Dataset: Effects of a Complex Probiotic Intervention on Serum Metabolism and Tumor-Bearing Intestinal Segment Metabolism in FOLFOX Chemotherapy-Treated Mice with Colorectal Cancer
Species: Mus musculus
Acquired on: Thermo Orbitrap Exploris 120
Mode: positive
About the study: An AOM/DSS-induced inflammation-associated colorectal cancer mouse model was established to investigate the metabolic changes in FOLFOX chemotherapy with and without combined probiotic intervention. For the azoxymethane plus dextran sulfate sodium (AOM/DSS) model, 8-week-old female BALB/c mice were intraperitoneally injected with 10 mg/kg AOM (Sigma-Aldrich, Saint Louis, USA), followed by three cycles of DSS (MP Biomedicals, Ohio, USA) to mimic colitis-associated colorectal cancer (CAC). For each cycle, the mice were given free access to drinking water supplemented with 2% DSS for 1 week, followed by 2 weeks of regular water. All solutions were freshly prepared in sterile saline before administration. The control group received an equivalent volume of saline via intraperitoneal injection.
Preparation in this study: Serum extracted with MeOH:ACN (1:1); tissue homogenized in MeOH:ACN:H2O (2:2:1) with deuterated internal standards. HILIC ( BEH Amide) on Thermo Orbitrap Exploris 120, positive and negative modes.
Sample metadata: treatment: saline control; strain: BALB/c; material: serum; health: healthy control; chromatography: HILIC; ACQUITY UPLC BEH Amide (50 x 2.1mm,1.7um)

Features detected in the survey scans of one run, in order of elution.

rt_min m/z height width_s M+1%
2.96 158.165 6.3e4 3 -
2.96 614.484 6.1e4 3 -
2.96 228.098 5.9e4 4 -
2.96 363.145 5.6e4 3 -
2.98 162.112 1.4e6 3 -
2.98 144.102 1.0e6 3 -
2.98 188.128 9.6e5 3 -
2.98 293.063 8.6e5 2 -
2.98 375.098 8.5e5 3 15
2.98 446.136 4.0e5 3 21
2.98 402.098 3.1e5 4 -
2.98 356.147 2.8e5 3 -
2.98 304.061 2.1e5 3 -
2.98 497.319 1.4e5 3 -
2.98 189.160 1.3e5 17 -
2.98 473.135 1.2e5 3 -
2.98 197.140 1.2e5 5 -
2.98 142.086 1.2e5 17 -
2.98 517.173 1.1e5 2 -
2.98 331.061 1.1e5 3 -
2.98 172.097 1.0e5 3 -
2.98 302.063 9.5e4 3 -
2.98 305.045 7.6e4 3 -
2.98 350.112 6.2e4 3 -
2.98 303.066 6.1e4 3 -
2.98 685.204 5.6e4 3 -
2.99 318.191 1.1e6 2 16
2.99 200.068 2.7e5 3 -
2.99 199.059 2.7e5 3 -
2.99 180.102 1.9e5 2 -
3.00 267.110 2.5e6 3 11
3.00 241.155 1.1e6 3 -
3.00 156.042 1.0e6 6 -
3.00 196.952 2.7e5 9 -
3.01 279.110 1.6e6 2 -
3.01 294.929 1.0e6 6 -
3.01 182.081 8.2e5 3 -
3.01 257.993 4.6e5 3 -
3.01 256.982 3.0e5 4 -
3.01 94.932 3.0e5 3 -
3.01 527.865 2.7e5 3 -
3.01 201.934 2.7e5 5 -
3.01 350.896 2.6e5 7 -
3.01 205.121 2.5e5 3 -
3.01 312.902 2.2e5 5 -
3.01 145.050 2.0e5 3 -
3.01 411.877 1.8e5 5 -
3.01 295.949 1.5e5 3 -
3.01 431.770 1.5e5 4 -
3.01 574.718 1.2e5 5 -
3.01 416.742 1.1e5 6 -
3.01 314.897 8.7e4 5 -
3.02 633.987 2.7e6 2 -
3.02 389.952 1.5e6 3 -
3.02 392.906 1.1e6 5 9
3.02 291.975 1.0e6 5 -
3.02 278.952 6.9e5 6 17
3.02 376.929 6.4e5 5 26
3.02 166.951 4.7e5 5 -
3.02 347.941 4.5e5 3 -
3.02 490.884 4.3e5 4 -
3.02 487.929 4.2e5 3 -
3.02 429.887 4.1e5 3 -
3.02 391.950 4.0e5 3 -
3.02 356.855 2.5e5 4 -
3.02 670.720 2.4e5 4 -
3.02 588.860 2.3e5 3 -
3.02 112.896 2.1e5 5 -
3.02 473.781 2.1e5 3 -
3.02 416.895 1.9e5 3 -
3.02 514.872 1.9e5 3 -
3.02 293.973 1.9e5 3 -
3.02 249.964 1.8e5 5 -
3.02 296.927 1.7e5 6 -
3.02 220.941 1.5e5 4 -
3.02 182.058 1.5e5 3 -
3.02 335.869 1.5e5 3 -
3.02 512.719 1.5e5 4 -
3.02 114.893 1.0e5 4 -
3.02 178.951 9.8e4 3 -
3.02 141.913 7.9e4 5 -
3.03 568.783 2.6e6 3 10
3.03 666.761 2.6e6 3 -
3.03 96.928 2.2e6 4 -
3.03 432.869 1.8e6 3 -
3.03 486.838 1.7e6 3 -
3.03 428.796 1.5e6 4 -
3.03 330.819 1.4e6 4 -
3.03 583.890 1.4e6 2 -
3.03 485.913 1.4e6 3 -
3.03 764.738 1.3e6 3 -
3.03 493.075 1.3e6 3 -
3.03 724.803 1.3e6 3 -
3.03 316.920 1.2e6 4 -
3.03 668.760 1.1e6 3 -
3.03 401.952 1.1e6 2 -
3.03 192.907 1.1e6 4 -
3.03 412.764 1.1e6 5 -
3.03 628.802 9.7e5 3 -
3.03 218.943 9.1e5 5 -
3.03 336.890 9.1e5 3 -
3.03 584.815 8.7e5 3 -
3.03 180.872 8.5e5 5 -
3.03 766.720 7.9e5 3 -
3.03 472.785 7.3e5 4 -
3.03 608.718 7.3e5 3 -
3.03 488.836 7.0e5 3 -
3.03 414.897 6.8e5 3 -
3.03 526.773 6.6e5 3 -
3.03 430.794 6.2e5 4 -
3.03 864.705 6.0e5 3 -
3.03 510.741 5.8e5 4 -
3.03 630.784 5.5e5 3 -
3.03 668.738 5.4e5 3 40
3.03 806.651 5.3e5 3 -
3.03 139.915 5.2e5 5 -
3.03 512.874 5.2e5 3 -
3.03 414.763 5.1e5 5 -
3.03 532.847 5.0e5 3 -
3.03 570.761 4.7e5 3 28
3.03 274.852 4.6e5 4 -
3.03 238.913 4.6e5 4 -
3.03 530.825 4.6e5 3 37
3.03 624.750 4.6e5 3 -
3.03 586.813 4.5e5 3 -
3.03 768.702 4.3e5 3 -
3.03 706.695 4.3e5 3 -
3.03 300.121 3.6e5 3 -
3.03 474.784 3.6e5 3 -
3.03 808.639 3.5e5 3 -
3.03 434.867 3.3e5 3 -
3.03 610.721 3.3e5 3 -
3.03 225.970 3.3e5 5 -
3.03 474.803 3.2e5 3 -
3.03 454.832 3.1e5 4 -
3.03 140.936 3.1e5 4 -
3.03 237.892 3.0e5 4 -
3.03 610.852 3.0e5 3 -
3.03 274.910 2.9e5 4 -
3.03 318.918 2.8e5 4 -
3.03 632.763 2.8e5 4 -
3.03 429.870 2.7e5 3 -
3.03 194.905 2.6e5 3 -
3.03 552.809 2.5e5 3 -
3.03 318.878 2.2e5 3 -
3.03 632.790 2.1e5 3 -
3.03 650.787 2.1e5 3 -
3.03 512.741 2.1e5 5 -
3.03 566.707 2.0e5 3 -
3.03 376.825 2.0e5 3 -
3.03 474.906 2.0e5 4 -
3.03 474.764 1.9e5 5 -
3.03 334.873 1.9e5 3 -
3.03 388.861 1.9e5 3 -
3.03 443.903 1.9e5 3 -
3.03 572.741 1.9e5 3 -
3.03 532.806 1.7e5 3 -
3.03 672.699 1.6e5 4 -
3.03 572.884 1.5e5 3 -
3.03 810.615 1.5e5 4 -
3.03 294.880 1.4e5 3 -
3.03 122.924 1.3e5 4 -
3.03 421.924 1.1e5 3 -
3.03 293.858 1.1e5 3 -
3.03 410.879 9.5e4 4 -
3.04 205.998 2.9e6 3 -
3.04 395.098 2.6e6 3 -
3.04 130.086 2.3e6 3 -
3.04 289.959 1.8e6 3 -
3.04 84.911 1.1e6 4 -
3.04 427.871 7.4e5 3 -
3.04 345.926 6.9e5 3 -
3.04 303.975 6.5e5 3 -
3.04 525.848 5.5e5 3 -
3.04 291.958 4.5e5 3 -
3.04 207.996 4.3e5 3 -
3.04 247.949 4.1e5 3 -
3.04 86.909 3.7e5 6 -
3.04 385.861 2.7e5 3 -
3.04 394.103 2.6e5 6 -
3.04 374.809 2.2e5 4 -
3.04 313.900 2.1e5 6 -
3.04 347.924 1.8e5 3 -
3.04 371.962 1.8e5 2 -
3.04 317.115 1.6e5 7 -
3.04 208.014 1.5e5 4 -
3.04 276.850 1.5e5 4 -
3.04 634.741 1.4e5 3 -
3.04 329.895 1.3e5 3 -
3.04 550.677 1.2e5 5 -
3.04 468.731 1.2e5 5 -
3.04 534.296 1.1e5 6 -
3.04 321.131 9.2e4 8 -
3.04 165.930 8.8e4 5 -
3.04 77.927 8.0e4 4 -
3.04 365.158 7.4e4 7 -
3.05 314.787 1.9e6 6 -
3.05 232.842 7.5e5 6 -
3.05 316.785 6.2e5 6 -
3.05 414.744 2.8e5 6 -
